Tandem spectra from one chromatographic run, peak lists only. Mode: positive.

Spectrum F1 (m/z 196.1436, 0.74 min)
95.0610	27
105.0667	6
112.0875	21
131.0523	9
137.0232	5
150.9840	6
169.0438	7
172.0296	6
173.9824	12
196.1420	100

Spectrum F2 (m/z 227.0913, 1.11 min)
86.0983	41
93.0751	15
105.0427	12
116.0713	52
137.1134	13
149.0572	88
163.0739	67
191.0681	39
208.0711	22
209.0784	100

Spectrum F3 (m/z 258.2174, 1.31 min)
125.0640	6
128.1078	5
150.0275	5
199.1758	5
200.0434	5
227.1207	5
241.1223	7
243.1333	6
247.1351	5
258.2174	100

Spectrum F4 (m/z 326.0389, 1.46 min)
179.9721	19
190.0055	20
233.0355	35
246.0422	46
260.0231	22
264.0002	24
279.0193	21
279.9959	56
308.0264	63
326.0397	100

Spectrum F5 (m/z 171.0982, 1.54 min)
84.9607	13
111.0747	7
121.0102	8
135.1075	5
139.0532	17
148.1299	8
148.9953	7
156.0499	7
167.0199	9
171.0990	100

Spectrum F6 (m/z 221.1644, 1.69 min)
86.0936	50
87.1012	9
91.0540	21
132.0437	11
158.0605	7
169.0155	13
200.0952	9
203.0748	9
204.1344	38
221.1661	100

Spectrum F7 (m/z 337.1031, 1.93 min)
153.0891	5
219.0590	6
228.1350	8
288.0151	7
304.0381	6
319.2229	5
326.2284	7
334.1552	7
335.2102	6
337.1033	100

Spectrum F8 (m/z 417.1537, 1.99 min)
108.0429	7
123.0419	27
128.1080	6
129.0677	7
149.0593	41
150.0612	7
163.0729	11
191.0693	36
209.0816	100
210.0861	15

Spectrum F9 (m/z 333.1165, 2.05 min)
129.0641	8
149.0616	17
170.0746	9
205.0435	7
205.1250	8
272.0872	8
286.1080	9
322.1379	10
331.2173	14
333.1163	100

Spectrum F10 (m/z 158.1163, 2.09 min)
95.0877	8
97.0061	10
102.0861	9
116.9900	9
118.0641	9
125.0020	7
133.9774	14
140.9650	6
158.1162	100

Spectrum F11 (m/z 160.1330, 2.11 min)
86.0947	100
87.1008	16
101.0212	4
116.0491	5
117.0589	5
131.9661	5
138.0480	7
155.0521	7
160.1311	79

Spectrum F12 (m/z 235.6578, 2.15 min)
116.0722	100
125.0407	11
137.0583	10
170.9855	11
175.1196	10
185.1075	11
195.0168	12
215.1389	34
234.0868	13
234.1224	16

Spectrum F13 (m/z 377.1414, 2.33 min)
117.0715	3
120.0774	3
163.0848	3
167.0837	4
182.0777	3
187.0348	3
204.0966	3
261.1307	4
319.1379	14
377.1416	100

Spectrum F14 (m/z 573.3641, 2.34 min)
133.1018	4
145.1016	5
175.1108	6
191.1438	4
193.1217	6
215.1395	4
233.1541	9
251.1641	20
269.1756	100
270.1766	16

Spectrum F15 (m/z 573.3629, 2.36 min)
84.0755	10
85.0243	11
193.1191	12
202.0835	12
237.0761	11
251.1589	16
269.1768	100
270.1768	15
571.2570	14
571.3185	11

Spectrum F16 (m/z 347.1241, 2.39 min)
169.0789	16
190.0455	19
222.0736	18
241.0941	31
255.1143	16
284.0974	18
285.0875	16
287.0987	26
345.1853	29
347.1257	100

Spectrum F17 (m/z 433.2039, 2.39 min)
84.0808	12
86.0956	23
120.0822	19
181.0527	19
243.1221	14
263.1407	11
431.1447	24
431.1693	17
431.2026	11
433.2033	100

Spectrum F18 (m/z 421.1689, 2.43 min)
136.0609	17
165.0609	10
166.0840	11
186.1297	10
196.0889	13
219.0442	10
298.1194	10
363.1587	31
419.2284	11
421.1713	100

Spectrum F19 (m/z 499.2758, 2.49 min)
86.0952	37
89.0597	44
125.0633	33
133.0853	53
155.0774	42
233.0520	25
255.1394	28
496.2462	100
497.2469	54
499.2811	66

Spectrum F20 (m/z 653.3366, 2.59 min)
89.0596	3
133.0826	3
136.0815	2
177.1156	1
188.0772	2
193.0614	2
194.0800	1
373.1726	1
650.2861	1
653.3339	100

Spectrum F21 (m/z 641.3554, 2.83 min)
150.0910	53
164.0706	29
166.0880	21
168.0940	16
182.0830	25
184.0884	16
215.1199	16
321.1830	100
322.1855	17
375.1991	24

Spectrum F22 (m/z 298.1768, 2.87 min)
105.0714	75
126.0899	100
130.9414	53
136.0724	53
167.0741	65
193.1196	53
222.1129	62
226.1650	53
279.2025	55
287.1031	70

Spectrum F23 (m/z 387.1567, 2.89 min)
128.0573	7
144.0554	10
156.0748	15
161.0793	23
168.0679	9
171.0902	7
183.0871	13
200.1181	100
201.1212	13
257.0789	26

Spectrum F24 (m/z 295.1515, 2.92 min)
149.0956	11
179.1255	9
182.1115	10
203.1344	10
210.0511	9
235.1357	10
245.1483	11
293.1746	10
293.1937	10
295.1539	100

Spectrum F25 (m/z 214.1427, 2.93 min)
81.0671	6
85.0664	8
99.0444	11
120.0814	8
126.0892	100
133.9332	8
150.9691	14
169.0203	6
195.1334	7
214.1437	94

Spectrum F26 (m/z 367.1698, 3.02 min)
117.0445	18
123.0414	19
128.0564	25
155.0371	18
181.0635	18
182.0843	24
195.0555	30
195.1369	19
249.1140	20
367.1721	100

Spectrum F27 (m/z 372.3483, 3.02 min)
86.0973	9
145.0996	13
175.0753	9
202.2133	8
217.1978	10
257.1859	9
279.1229	9
317.0687	9
340.0240	8
372.3464	100

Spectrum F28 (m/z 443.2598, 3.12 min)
83.0857	50
84.0902	15
126.0908	100
223.1232	11
266.1339	10
302.1642	11
343.1617	51
376.2028	13
380.7176	29
443.2586	36

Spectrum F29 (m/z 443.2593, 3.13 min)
126.0900	93
150.0963	24
152.0690	35
169.0905	17
195.0862	20
302.1621	18
343.1639	100
380.7132	50
441.1574	20
443.2581	30

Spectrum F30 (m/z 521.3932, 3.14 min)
119.0842	18
130.0853	17
143.0664	16
164.1055	15
253.1968	19
348.2025	18
451.2762	17
503.3804	47
519.2730	19
521.3972	100

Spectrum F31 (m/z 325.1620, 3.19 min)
91.0503	14
109.0398	15
157.0975	20
166.1168	26
175.0248	19
178.0620	14
189.0411	14
236.1481	14
269.1501	17
325.1613	100

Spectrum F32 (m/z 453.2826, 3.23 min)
109.1001	8
135.1144	12
144.0800	10
145.1041	19
161.1333	12
215.1478	8
323.1474	9
332.1331	9
351.2443	10
453.2828	100

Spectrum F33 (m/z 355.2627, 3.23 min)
95.0820	59
109.0991	36
112.0904	40
153.1242	100
154.0965	37
211.1402	40
253.1811	37
295.0587	39
353.1619	40
353.2522	46

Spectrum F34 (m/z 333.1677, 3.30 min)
123.1079	10
128.0687	10
149.0611	14
169.1154	10
231.1343	29
270.0493	11
273.1899	10
279.2304	10
331.3460	10
333.1661	100

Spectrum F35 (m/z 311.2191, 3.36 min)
118.9200	10
141.1263	10
149.0246	10
188.1023	13
201.1511	12
234.1256	13
249.2213	11
254.0990	15
309.2076	12
311.2178	100

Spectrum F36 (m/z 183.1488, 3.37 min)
89.9427	7
90.9462	15
98.9734	13
137.0551	7
143.0791	9
156.1361	100
158.0265	7
164.0963	7
171.0855	7
183.1506	44

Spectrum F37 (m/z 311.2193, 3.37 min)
84.0792	12
109.0999	9
125.0217	9
143.1026	10
179.0204	11
179.0750	12
231.2083	10
269.1056	10
287.1064	9
311.2220	100

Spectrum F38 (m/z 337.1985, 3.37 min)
95.0930	8
107.0827	8
125.0231	11
141.0499	9
161.1317	7
179.1272	8
203.0750	10
211.0312	7
276.1287	8
337.1976	100

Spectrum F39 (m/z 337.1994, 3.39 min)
92.0538	11
186.1210	21
198.1089	11
231.0396	10
233.1513	11
258.1078	11
261.9963	10
264.0519	10
335.1791	42
337.2039	100

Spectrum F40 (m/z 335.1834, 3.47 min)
145.0521	4
147.0408	4
217.1581	5
234.1575	5
275.1688	5
282.1955	5
311.0814	4
318.1286	5
333.2390	4
335.1838	100

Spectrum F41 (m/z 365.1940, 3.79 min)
123.0821	11
125.0175	13
145.0531	13
159.1050	11
163.1525	15
185.1402	14
207.1347	13
263.1590	24
288.0734	12
365.1949	100

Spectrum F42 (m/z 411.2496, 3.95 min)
105.0678	17
145.1010	17
150.1349	12
155.8986	14
163.1179	14
198.0936	13
227.1986	11
301.1609	11
395.2749	29
411.2514	100

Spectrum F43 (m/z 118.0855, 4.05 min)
76.9286	12
82.9979	12
87.0018	4
113.9542	7
118.0861	100

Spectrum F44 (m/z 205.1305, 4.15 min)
143.0744	7
158.0095	9
177.0577	8
178.1183	32
196.1093	7
197.0831	7
198.1311	10
205.1283	100

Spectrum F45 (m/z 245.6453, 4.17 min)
105.0694	26
133.0947	31
146.1075	31
178.0932	47
186.9725	32
193.0814	33
225.1309	34
234.1420	100
236.1251	72
237.1419	59

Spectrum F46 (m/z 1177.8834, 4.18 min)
195.1377	3
215.1777	4
221.1526	3
339.2688	7
357.2790	100
358.2823	26
375.2895	8
785.5933	36
786.5988	17
787.6020	3

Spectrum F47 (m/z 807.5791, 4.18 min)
357.2775	16
358.2841	8
413.2361	11
415.2819	100
416.2838	26
431.2470	12
433.2914	14
449.2558	8
608.4203	21
608.9217	10

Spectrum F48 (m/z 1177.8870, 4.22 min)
189.1621	4
215.1815	9
339.2647	5
357.2777	100
358.2823	23
375.2930	9
447.2455	5
783.5785	16
785.5925	41
786.5946	17

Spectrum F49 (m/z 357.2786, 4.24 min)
79.0556	13
83.0816	15
135.1122	15
163.1451	15
171.1172	20
189.1616	17
221.1500	16
337.2446	16
355.2634	15
357.2808	100

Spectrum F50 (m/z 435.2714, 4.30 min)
161.1259	2
187.1498	2
299.2565	5
334.2451	2
397.3096	32
398.3067	5
415.3200	8
421.2704	2
433.2492	5
435.2742	100

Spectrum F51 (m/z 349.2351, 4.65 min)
83.0091	7
107.0878	5
133.1013	6
148.0607	8
151.1268	5
163.1152	10
165.1662	5
190.9959	7
275.1515	13
349.2398	100

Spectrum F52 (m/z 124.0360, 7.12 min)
97.0094	100

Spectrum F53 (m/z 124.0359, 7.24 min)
83.0599	18
89.0011	34
124.0376	100

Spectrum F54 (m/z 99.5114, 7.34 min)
87.0026	49
88.0052	35
92.9480	7
93.0020	24
96.0087	79
97.0106	100
97.1101	12
97.9324	7
98.0074	38

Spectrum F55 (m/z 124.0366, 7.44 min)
106.0130	25
124.0351	100

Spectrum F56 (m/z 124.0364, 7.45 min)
83.0610	32
124.0372	100

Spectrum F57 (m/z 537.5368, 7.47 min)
281.2975	50
282.2798	100
283.2868	14
299.3075	80
300.3102	16
327.3534	3
383.0709	3
395.9946	3
415.0781	4
537.5388	86

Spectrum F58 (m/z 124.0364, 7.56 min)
115.9785	15
124.0378	100

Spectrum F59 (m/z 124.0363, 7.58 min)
106.0621	22
124.0352	100

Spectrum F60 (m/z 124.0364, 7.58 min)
123.0727	11
124.0135	8
124.0355	30
124.0855	100
124.1523	5
